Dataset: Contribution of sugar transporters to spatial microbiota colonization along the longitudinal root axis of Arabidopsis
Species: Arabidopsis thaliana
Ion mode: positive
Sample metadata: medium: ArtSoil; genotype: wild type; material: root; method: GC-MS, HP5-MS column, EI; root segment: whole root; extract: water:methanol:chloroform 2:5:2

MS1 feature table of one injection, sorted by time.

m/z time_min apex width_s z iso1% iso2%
425.396 20.60 1.1e4 2 1 39 12
129.042 20.60 9.7e3 2 - - -
129.072 20.60 3.9e3 2 - - -
145.073 20.60 3.1e3 1 - - -
217.111 20.61 1.2e4 2 - - -
205.109 20.61 3.6e3 2 - - -
319.168 20.62 3.9e3 3 1 35 19
399.022 20.63 5.8e3 2 1 41 -
460.973 20.63 5.3e3 2 1 38 32
489.077 20.63 4.6e3 2 1 46 32
205.060 20.63 4.1e3 2 - - -
433.101 20.63 4.0e3 2 1 30 -
133.020 20.63 3.8e3 17 - - -
413.073 20.63 3.3e3 2 - - -
359.078 20.63 3.1e3 2 - - -
458.992 20.63 3.0e3 2 - - -
267.012 20.63 1.6e4 2 1 28 -
369.135 20.63 1.5e4 2 1 37 26
415.053 20.63 1.5e4 2 1 38 31
401.002 20.63 1.4e4 2 1 39 -
325.001 20.63 8.8e3 2 1 35 -
265.035 20.63 7.4e3 2 - - -
339.053 20.63 4.6e3 2 - - -
475.025 20.63 4.6e3 2 1 49 34
577.147 20.63 4.4e3 2 1 59 46
284.059 20.63 3.9e3 2 - - -
534.993 20.63 3.6e3 2 1 48 33
327.982 20.63 3.3e3 2 - - -
225.053 20.63 3.3e3 3 1 22 -
299.080 20.63 2.9e3 2 - - -
248.997 20.63 2.8e3 32 - - -
279.082 20.63 5.2e3 2 - - -
145.091 20.63 2.8e3 2 - - -
327.039 20.68 3.7e3 6 - - -
277.141 20.71 2.8e3 2 - - -
205.102 20.72 3.7e3 2 - - -
133.026 20.72 3.8e3 2 - - -
217.107 20.73 9.9e3 8 - - -
361.181 20.73 9.2e3 3 1 36 15
204.107 20.74 9.4e3 2 - - -
